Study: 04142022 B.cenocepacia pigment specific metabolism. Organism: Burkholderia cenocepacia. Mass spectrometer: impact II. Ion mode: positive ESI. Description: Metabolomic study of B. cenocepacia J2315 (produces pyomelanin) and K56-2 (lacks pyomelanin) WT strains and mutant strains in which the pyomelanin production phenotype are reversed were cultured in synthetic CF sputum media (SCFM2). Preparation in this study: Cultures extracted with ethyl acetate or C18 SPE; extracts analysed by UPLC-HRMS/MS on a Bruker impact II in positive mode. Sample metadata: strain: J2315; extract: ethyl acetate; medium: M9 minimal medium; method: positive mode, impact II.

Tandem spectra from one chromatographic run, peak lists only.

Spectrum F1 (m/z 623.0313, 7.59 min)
331.9542 (197), 393.9732 (333), 413.9747 (179), 455.9890 (165), 475.9933 (276), 477.9907 (396), 540.0056 (647), 558.0167 (231), 623.0320 (999)

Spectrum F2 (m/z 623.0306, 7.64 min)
290.9267 (162), 331.9535 (250), 351.9619 (203), 393.9705 (334), 413.9753 (255), 415.9702 (177), 455.9874 (263), 475.9914 (326), 477.9884 (448), 540.0060 (727), 558.0148 (301), 623.0305 (999)

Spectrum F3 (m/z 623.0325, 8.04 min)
289.9421 (236), 331.9533 (190), 393.9723 (362), 413.9767 (180), 455.9878 (309), 475.9956 (253), 477.9913 (348), 540.0057 (688), 558.0148 (334), 623.0325 (999)

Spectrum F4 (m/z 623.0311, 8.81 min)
331.9533 (290), 351.9608 (263), 393.9694 (323), 413.9778 (283), 455.9886 (256), 475.9935 (298), 477.9895 (422), 540.0042 (811), 558.0154 (272), 623.0316 (999)

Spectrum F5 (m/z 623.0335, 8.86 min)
331.9562 (187), 351.9606 (197), 393.9697 (317), 413.9777 (241), 415.9731 (153), 455.9885 (233), 475.9930 (243), 477.9905 (349), 540.0066 (659), 558.0163 (243), 623.0305 (999)

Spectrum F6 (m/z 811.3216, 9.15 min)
409.1626 (999), 410.1654 (244), 425.1401 (520), 426.1415 (107), 427.1391 (51)

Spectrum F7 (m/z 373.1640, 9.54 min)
119.0494 (999), 125.0724 (165), 126.0550 (158), 208.1446 (173), 209.1294 (843), 218.1289 (331), 275.1765 (400), 292.2020 (802), 293.1879 (276), 302.1865 (591)

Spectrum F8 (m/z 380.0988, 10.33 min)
147.0450 (61), 153.0359 (65), 167.0160 (65), 181.0311 (281), 182.0390 (182), 184.0546 (69), 198.9884 (110), 209.0641 (48), 210.0714 (46), 214.0116 (282), 215.0145 (71), 243.0503 (999), 244.0548 (129), 245.0482 (56), 366.2633 (116)

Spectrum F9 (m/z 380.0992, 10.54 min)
120.0445 (58), 138.0547 (45), 147.0449 (75), 153.0367 (72), 155.0163 (51), 181.0318 (105), 184.0560 (161), 187.0245 (59), 209.0633 (52), 215.0201 (115), 215.0569 (87), 243.0514 (999), 244.0536 (127), 245.0487 (46)

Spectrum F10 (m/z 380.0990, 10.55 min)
120.0450 (88), 138.0542 (53), 147.0442 (116), 148.0515 (47), 153.0370 (58), 155.0170 (73), 181.0317 (128), 183.0466 (59), 184.0551 (218), 187.0251 (109), 209.0648 (75), 215.0191 (156), 215.0547 (95), 243.0510 (999), 244.0534 (124), 245.0495 (60)

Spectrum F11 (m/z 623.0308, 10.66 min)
289.9424 (153), 331.9534 (219), 393.9683 (256), 413.9802 (204), 455.9862 (230), 477.9938 (313), 540.0049 (529), 558.0170 (192), 623.0338 (999)

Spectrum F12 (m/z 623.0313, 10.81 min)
289.9440 (285), 331.9546 (306), 393.9710 (368), 413.9767 (292), 455.9876 (348), 475.9920 (325), 477.9913 (476), 540.0056 (981), 558.0162 (306), 623.0297 (999)

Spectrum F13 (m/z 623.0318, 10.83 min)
331.9536 (242), 393.9686 (396), 413.9787 (315), 475.9916 (266), 477.9919 (333), 540.0068 (758), 558.0186 (299), 623.0309 (999)

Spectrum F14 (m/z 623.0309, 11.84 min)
331.9530 (227), 393.9700 (345), 413.9787 (249), 415.9716 (196), 455.9872 (292), 475.9924 (253), 477.9879 (451), 540.0048 (766), 558.0195 (268), 623.0320 (999)

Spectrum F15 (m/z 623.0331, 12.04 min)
331.9520 (216), 393.9719 (392), 413.9778 (271), 455.9889 (330), 477.9892 (425), 540.0056 (750), 558.0160 (372), 623.0308 (999)

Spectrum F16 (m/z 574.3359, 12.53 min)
149.0236 (999), 150.0266 (82), 195.0130 (15), 205.0858 (386), 206.0894 (47), 279.1593 (405), 280.1620 (74), 297.2397 (11), 301.1409 (105), 437.2079 (91), 437.7110 (28)

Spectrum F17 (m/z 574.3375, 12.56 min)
149.0236 (999), 150.0269 (82), 205.0862 (337), 206.0897 (40), 279.1591 (351), 280.1616 (54), 301.1413 (95), 437.2072 (53), 437.7103 (24)

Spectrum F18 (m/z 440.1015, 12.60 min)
179.0166 (105), 180.0243 (64), 207.0477 (127), 208.0561 (120), 213.0031 (79), 240.0269 (74), 241.0362 (85), 241.0714 (131), 242.0415 (95), 244.9756 (124), 245.9812 (53), 258.9913 (116), 269.0673 (55), 273.0431 (97), 274.0154 (641), 275.0169 (71), 276.0118 (57), 303.0536 (999), 304.0568 (149), 305.0498 (93)

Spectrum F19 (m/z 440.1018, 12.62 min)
151.0572 (69), 173.0590 (52), 179.0158 (158), 180.0227 (78), 207.0471 (134), 208.0549 (129), 213.0035 (77), 240.0287 (127), 241.0350 (154), 241.0706 (161), 242.0432 (134), 244.9758 (135), 258.9920 (109), 269.0668 (58), 273.0424 (71), 274.0152 (966), 275.0186 (131), 276.0120 (63), 303.0538 (999), 304.0568 (138), 305.0512 (83)

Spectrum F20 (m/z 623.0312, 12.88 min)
289.9442 (215), 413.9795 (280), 455.9870 (210), 475.9912 (246), 477.9909 (281), 540.0078 (527), 558.0152 (291), 623.0316 (999)

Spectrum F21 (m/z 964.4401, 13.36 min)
69.0339 (230), 155.0701 (999), 156.0737 (84), 173.0822 (48), 241.1069 (129), 259.1186 (54), 539.2085 (38), 625.2462 (53), 964.4350 (547)

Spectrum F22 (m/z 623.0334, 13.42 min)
393.9724 (402), 413.9755 (290), 475.9944 (342), 477.9881 (418), 540.0053 (729), 558.0150 (387), 623.0311 (999)

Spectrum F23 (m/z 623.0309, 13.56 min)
393.9696 (419), 415.9720 (323), 477.9871 (348), 540.0059 (788), 558.0167 (303), 623.0337 (999)

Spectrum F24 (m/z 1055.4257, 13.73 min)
155.0702 (27), 1055.4280 (999)

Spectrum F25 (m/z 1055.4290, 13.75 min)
539.2100 (25), 1055.4281 (999)

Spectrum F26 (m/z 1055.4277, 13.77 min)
155.0693 (22), 1055.4274 (999)

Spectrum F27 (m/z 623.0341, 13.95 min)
393.9697 (194), 475.9946 (273), 477.9906 (296), 540.0049 (611), 558.0189 (254), 623.0322 (999)

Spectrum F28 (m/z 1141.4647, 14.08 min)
1141.4662 (999)

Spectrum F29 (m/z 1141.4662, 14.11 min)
155.0705 (30), 241.1062 (14), 1141.4640 (999)

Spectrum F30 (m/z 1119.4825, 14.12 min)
69.0340 (182), 155.0703 (999), 156.0732 (79), 241.1066 (192), 259.1166 (47), 327.1450 (58), 345.1545 (57), 517.2246 (56), 603.2642 (72), 1119.4824 (100)

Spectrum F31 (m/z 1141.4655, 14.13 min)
155.0699 (38), 241.1055 (12), 1141.4652 (999)

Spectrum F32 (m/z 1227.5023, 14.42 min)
155.0705 (67), 1227.4998 (999)

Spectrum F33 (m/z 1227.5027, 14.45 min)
155.0706 (73), 241.1068 (18), 1227.5007 (999)

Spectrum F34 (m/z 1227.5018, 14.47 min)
155.0704 (49), 1227.5005 (999)

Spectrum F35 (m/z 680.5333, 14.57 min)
231.1427 (32), 350.2584 (131), 350.7598 (57), 351.2612 (16), 353.2662 (999), 354.2697 (212), 355.2720 (14), 515.3951 (83), 515.8960 (56), 516.3979 (26)

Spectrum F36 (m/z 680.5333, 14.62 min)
231.1433 (42), 350.2576 (165), 350.7598 (67), 351.2587 (20), 353.2659 (999), 354.2699 (232), 515.3955 (98), 515.8972 (72), 516.3979 (24)

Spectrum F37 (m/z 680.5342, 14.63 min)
231.1433 (39), 350.2579 (156), 350.7600 (63), 351.2610 (17), 353.2662 (999), 354.2700 (234), 355.2717 (10), 515.3943 (92), 515.8962 (53), 516.3994 (21)

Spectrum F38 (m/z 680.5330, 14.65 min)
231.1432 (39), 350.2580 (159), 350.7599 (60), 351.2595 (17), 353.2660 (999), 354.2696 (233), 515.3942 (101), 515.8970 (64), 516.3985 (24)

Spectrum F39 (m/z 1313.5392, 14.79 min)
155.0705 (46), 156.0735 (20), 1313.5394 (999)

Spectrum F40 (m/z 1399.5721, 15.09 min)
155.0706 (43), 1399.5737 (999)

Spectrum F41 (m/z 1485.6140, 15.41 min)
155.0710 (35), 1485.6106 (999)

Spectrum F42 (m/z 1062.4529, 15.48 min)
69.0345 (318), 155.0708 (999), 241.1079 (236), 1062.4595 (913)

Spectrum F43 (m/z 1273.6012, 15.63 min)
581.2426 (139), 582.2456 (39), 637.3049 (999), 638.3079 (329), 639.3117 (65), 1273.5996 (543)

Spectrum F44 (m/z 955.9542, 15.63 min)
525.1795 (20), 581.2432 (290), 582.2460 (84), 583.2465 (20), 637.3044 (999), 638.3082 (381), 639.3115 (87), 640.3126 (15)

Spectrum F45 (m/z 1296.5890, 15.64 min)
637.3034 (224), 638.3092 (98), 659.2872 (999), 659.7842 (35), 660.2914 (386), 661.2915 (72), 974.9528 (114), 975.4570 (119), 975.9583 (92), 976.4608 (39), 977.4300 (185), 977.9322 (146), 978.4359 (112), 1292.5779 (46), 1293.0847 (144), 1293.5983 (141), 1294.1000 (129), 1294.6039 (103), 1296.5864 (445)

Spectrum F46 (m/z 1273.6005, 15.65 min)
581.2421 (146), 582.2459 (42), 637.3045 (999), 638.3080 (343), 639.3107 (72), 1273.5997 (495)

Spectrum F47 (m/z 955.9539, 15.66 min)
393.0865 (15), 525.1795 (28), 581.2418 (285), 582.2464 (92), 583.2488 (14), 637.3045 (999), 638.3074 (362), 639.3109 (73), 640.3141 (14)

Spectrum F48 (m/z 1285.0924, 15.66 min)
581.2441 (90), 637.3045 (999), 638.3084 (378), 639.3107 (72), 654.3292 (49), 659.2866 (404), 660.2863 (150), 966.4438 (69), 966.9488 (73), 967.4454 (40), 1273.6010 (399), 1274.6044 (308), 1275.6061 (131), 1285.0895 (172)

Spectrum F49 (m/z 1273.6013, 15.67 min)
581.2435 (170), 582.2471 (45), 637.3061 (999), 638.3095 (342), 639.3132 (63), 1273.6021 (403)

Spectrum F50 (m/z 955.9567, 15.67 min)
393.0863 (16), 525.1794 (27), 581.2426 (286), 582.2458 (84), 583.2469 (20), 637.3049 (999), 638.3083 (360), 639.3109 (76), 640.3103 (10)

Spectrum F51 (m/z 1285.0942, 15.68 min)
581.2442 (107), 582.2484 (33), 637.3051 (999), 638.3094 (366), 639.3110 (74), 654.3315 (50), 659.2870 (401), 660.2896 (130), 661.2927 (34), 966.4434 (72), 966.9465 (62), 967.4466 (40), 967.9515 (26), 1273.6007 (398), 1274.6049 (275), 1275.6101 (130), 1276.6108 (34), 1285.0933 (134)
